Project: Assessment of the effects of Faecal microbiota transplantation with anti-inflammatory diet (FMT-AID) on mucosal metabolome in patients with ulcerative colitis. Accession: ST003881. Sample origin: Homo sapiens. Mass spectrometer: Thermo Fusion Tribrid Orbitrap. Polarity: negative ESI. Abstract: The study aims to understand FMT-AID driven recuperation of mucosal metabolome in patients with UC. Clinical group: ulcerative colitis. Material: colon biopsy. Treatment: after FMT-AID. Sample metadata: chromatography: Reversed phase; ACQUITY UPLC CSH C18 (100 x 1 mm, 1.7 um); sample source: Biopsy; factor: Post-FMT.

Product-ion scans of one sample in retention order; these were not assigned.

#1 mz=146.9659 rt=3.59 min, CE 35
strong (>30%): 102.9314 61.9879
medium (5-30%): 142.0875 139.8567 102.9480 101.9239 100.9253 89.0237 87.9583

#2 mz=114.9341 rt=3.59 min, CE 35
strong (>30%): 114.9334 97.9308
medium (5-30%): 78.9881 68.8763 65.8646 64.2814

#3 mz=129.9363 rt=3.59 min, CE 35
strong (>30%): 61.9879
medium (5-30%): 122.5452 88.0397 74.3899 61.7581 60.8680 60.1616

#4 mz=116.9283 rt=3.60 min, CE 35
strong (>30%): 116.9279 99.9252

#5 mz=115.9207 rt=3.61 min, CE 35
strong (>30%): 115.9201 99.9252
weak (<5%): 98.0239

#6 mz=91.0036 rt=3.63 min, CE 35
strong (>30%): 68.0191 55.8359

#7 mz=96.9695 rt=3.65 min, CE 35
strong (>30%): 79.9568 78.9585

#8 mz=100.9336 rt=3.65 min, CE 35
strong (>30%): 80.3051 76.5127 71.8373 71.3140 63.5275 61.7177 59.1957 53.0097

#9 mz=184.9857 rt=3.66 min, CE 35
strong (>30%): 116.9279 96.9691 78.9585
medium (5-30%): 99.9252
weak (<5%): 184.9842 156.8937 140.8990

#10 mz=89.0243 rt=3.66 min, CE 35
strong (>30%): 89.0239
weak (<5%): 87.0081

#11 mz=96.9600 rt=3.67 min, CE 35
strong (>30%): 96.9596 79.9568 78.9585

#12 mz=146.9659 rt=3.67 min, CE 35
strong (>30%): 102.9314 61.9879
medium (5-30%): 102.9481 102.9373 101.8737 100.9331 100.9252 89.0239 66.0906
weak (<5%): 68.9996 66.0423 58.0080

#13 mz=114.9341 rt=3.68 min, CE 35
strong (>30%): 114.9335 97.9308
medium (5-30%): 112.0724 110.1454 109.9373 109.0394 73.0987 73.0035

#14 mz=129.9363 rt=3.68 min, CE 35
strong (>30%): 88.0397 61.9879
medium (5-30%): 106.8786 87.1857 81.7805 61.7323 59.1217 56.3335 54.7390 53.7887

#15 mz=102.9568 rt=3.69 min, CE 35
strong (>30%): 94.9937 91.1134 54.0553

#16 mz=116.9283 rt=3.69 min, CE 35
strong (>30%): 116.9279 99.9252

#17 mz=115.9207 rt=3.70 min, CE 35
strong (>30%): 115.9201 99.9253
weak (<5%): 98.0241 72.0449

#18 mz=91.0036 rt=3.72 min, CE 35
strong (>30%): 80.2149 68.1465 68.0706 65.2545 63.9279 58.4808 55.8411 52.9734 50.8660

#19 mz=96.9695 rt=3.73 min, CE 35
strong (>30%): 79.9568 78.9585

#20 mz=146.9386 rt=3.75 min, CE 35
strong (>30%): 102.9314 61.9879
medium (5-30%): 102.9482 100.9326 100.9253 90.9709 89.0238
weak (<5%): 113.1332 102.9373 89.9378 79.9101 59.0730

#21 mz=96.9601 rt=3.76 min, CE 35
strong (>30%): 96.9595 79.9568 78.9585

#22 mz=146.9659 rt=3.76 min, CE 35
strong (>30%): 61.9879
medium (5-30%): 102.9371 102.9315 100.9329 89.0238
weak (<5%): 146.9650 90.0514 80.9464 68.0261

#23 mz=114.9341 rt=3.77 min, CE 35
strong (>30%): 114.9335 97.9308
medium (5-30%): 61.3321

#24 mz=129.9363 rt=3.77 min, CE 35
strong (>30%): 88.0397 61.9879
medium (5-30%): 72.9797

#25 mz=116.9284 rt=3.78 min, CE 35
strong (>30%): 116.9279 99.9252

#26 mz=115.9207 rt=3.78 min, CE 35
strong (>30%): 115.9201 99.9252
weak (<5%): 98.0241

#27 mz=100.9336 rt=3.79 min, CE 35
strong (>30%): 87.9697 63.0625 62.0572 53.9863

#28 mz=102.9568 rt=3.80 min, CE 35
strong (>30%): 94.5109 85.5664 75.3029 70.8020 65.8811 63.6132 56.1825 51.4933

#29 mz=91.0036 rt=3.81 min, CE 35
strong (>30%): 87.1656 86.2629 81.2115 57.2959 52.6630

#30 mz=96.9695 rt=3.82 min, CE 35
strong (>30%): 79.9568 78.9585

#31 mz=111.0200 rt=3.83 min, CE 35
strong (>30%): 111.0195 78.9584
medium (5-30%): 77.6708 70.4751 64.2313 58.3130

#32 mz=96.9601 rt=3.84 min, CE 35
strong (>30%): 96.9595 79.9568 78.9585

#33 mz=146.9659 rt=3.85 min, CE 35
strong (>30%): 102.9315 61.9879
medium (5-30%): 102.9372 100.9330 89.0237
weak (<5%): 110.1057 101.9234 97.0093 69.9631 64.9584

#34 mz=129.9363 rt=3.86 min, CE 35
strong (>30%): 88.0398 61.9879
medium (5-30%): 85.9621 81.9267 78.0451

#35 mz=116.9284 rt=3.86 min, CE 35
strong (>30%): 116.9279 99.9252

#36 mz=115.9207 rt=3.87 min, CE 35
strong (>30%): 115.9201 99.9252
weak (<5%): 98.0240 83.9303

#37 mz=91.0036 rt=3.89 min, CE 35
strong (>30%): 85.0292 73.0058 72.9960 69.0985 51.9570

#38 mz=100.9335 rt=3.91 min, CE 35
strong (>30%): 90.1064 61.9446 60.9561

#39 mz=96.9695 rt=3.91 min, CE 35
strong (>30%): 79.9568 78.9585

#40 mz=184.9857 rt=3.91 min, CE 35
strong (>30%): 116.9279 96.9691 78.9585
medium (5-30%): 184.9846 99.9252
weak (<5%): 141.0910 140.9187 138.9865 138.8905 113.9075

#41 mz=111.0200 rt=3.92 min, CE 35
strong (>30%): 111.0194
medium (5-30%): 101.5251 100.2585 92.2401 78.9584 65.8699 56.9512 52.3155

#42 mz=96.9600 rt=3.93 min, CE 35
strong (>30%): 96.9595 79.9568 78.9585

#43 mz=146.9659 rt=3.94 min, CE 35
strong (>30%): 102.9314 61.9879
medium (5-30%): 126.8739 102.9370 100.9331 100.9252 74.9965 57.0212

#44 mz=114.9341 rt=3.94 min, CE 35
strong (>30%): 114.9334 97.9308
medium (5-30%): 83.8748 71.0659

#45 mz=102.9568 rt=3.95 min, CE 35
strong (>30%): 77.7488 64.6367 60.1811 58.7233 58.3863 51.4376

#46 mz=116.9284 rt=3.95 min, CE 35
strong (>30%): 116.9279 99.9252
weak (<5%): 100.9254

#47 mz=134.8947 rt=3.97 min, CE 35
strong (>30%): 134.8940 92.0249
medium (5-30%): 99.9251 89.0238 62.9198

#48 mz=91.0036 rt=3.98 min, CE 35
strong (>30%): 82.5486 79.2271 76.2198 57.2680 54.9523 51.8037

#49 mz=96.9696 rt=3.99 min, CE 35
strong (>30%): 79.9568 78.9585

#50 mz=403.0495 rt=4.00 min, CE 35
strong (>30%): 267.0725 135.0305
medium (5-30%): 335.0596
weak (<5%): 356.9683

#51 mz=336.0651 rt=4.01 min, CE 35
strong (>30%): 268.0762 136.0340 135.0306
medium (5-30%): 267.0729 261.8895 243.8791 136.0277
weak (<5%): 289.8849 227.8839 148.8092 92.0249

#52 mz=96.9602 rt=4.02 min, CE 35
strong (>30%): 96.9595 79.9568 78.9585

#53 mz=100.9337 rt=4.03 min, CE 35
strong (>30%): 87.1895 72.4134 59.8321

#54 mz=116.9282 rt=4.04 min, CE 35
strong (>30%): 116.9279 99.9252
weak (<5%): 100.9254

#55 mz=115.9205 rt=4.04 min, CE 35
strong (>30%): 115.9200 99.9252
medium (5-30%): 98.0240

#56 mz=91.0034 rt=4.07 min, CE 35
strong (>30%): 70.9645 68.2589 63.4912 60.3366 56.7700 55.7406 55.0731 53.2518

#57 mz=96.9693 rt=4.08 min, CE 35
strong (>30%): 79.9568 78.9585

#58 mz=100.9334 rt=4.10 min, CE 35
strong (>30%): 76.8340 52.2615

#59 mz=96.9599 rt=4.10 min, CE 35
strong (>30%): 96.9596 79.9568 78.9585

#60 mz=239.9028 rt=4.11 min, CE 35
strong (>30%): 110.0242
medium (5-30%): 167.9174 154.9750 151.9228 151.8866 118.8716 96.9595 79.0952 79.0526 72.0781 65.9365 62.0797 54.0830

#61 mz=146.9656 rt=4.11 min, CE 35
strong (>30%): 102.9313 61.9879
medium (5-30%): 110.9632 93.9699 58.0136

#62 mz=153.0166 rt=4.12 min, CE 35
strong (>30%): 153.0180 137.3764 119.6406 86.2140 59.7405 53.7760

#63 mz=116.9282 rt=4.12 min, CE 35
strong (>30%): 116.9279 99.9252
weak (<5%): 100.9253

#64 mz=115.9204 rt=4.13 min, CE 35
strong (>30%): 115.9201 99.9252
weak (<5%): 98.0240 83.9302

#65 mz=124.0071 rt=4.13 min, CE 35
strong (>30%): 124.0067 79.9568
weak (<5%): 87.9247

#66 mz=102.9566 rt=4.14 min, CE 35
strong (>30%): 90.7077 85.1829 70.4757 63.5558 60.6070 59.5746 53.5397 50.9747

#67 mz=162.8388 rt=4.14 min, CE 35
strong (>30%): 162.8383
weak (<5%): 146.7453 140.7032 125.0149 124.6318 116.2635 114.7486 50.6827 50.4038

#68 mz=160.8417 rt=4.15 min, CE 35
strong (>30%): 160.8413 116.9279
medium (5-30%): 142.9240 103.9419 99.9251 97.9437 73.9675

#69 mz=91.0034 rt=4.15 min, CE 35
strong (>30%): 77.9836 74.5900 73.2741 53.5123

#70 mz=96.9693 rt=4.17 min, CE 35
strong (>30%): 79.9568 78.9585
weak (<5%): 70.8788

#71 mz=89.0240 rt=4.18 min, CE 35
strong (>30%): 89.0239
weak (<5%): 87.0081 57.9036

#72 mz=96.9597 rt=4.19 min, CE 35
strong (>30%): 96.9596 79.9569 78.9585

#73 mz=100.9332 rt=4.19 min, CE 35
strong (>30%): 100.9330 96.6499 89.5105 66.6215 57.2944 54.3465

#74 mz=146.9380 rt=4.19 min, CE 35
strong (>30%): 61.9879
medium (5-30%): 140.1778 123.9435 102.9484 102.9312 83.9821 83.9795 83.9643 78.9658 72.1047
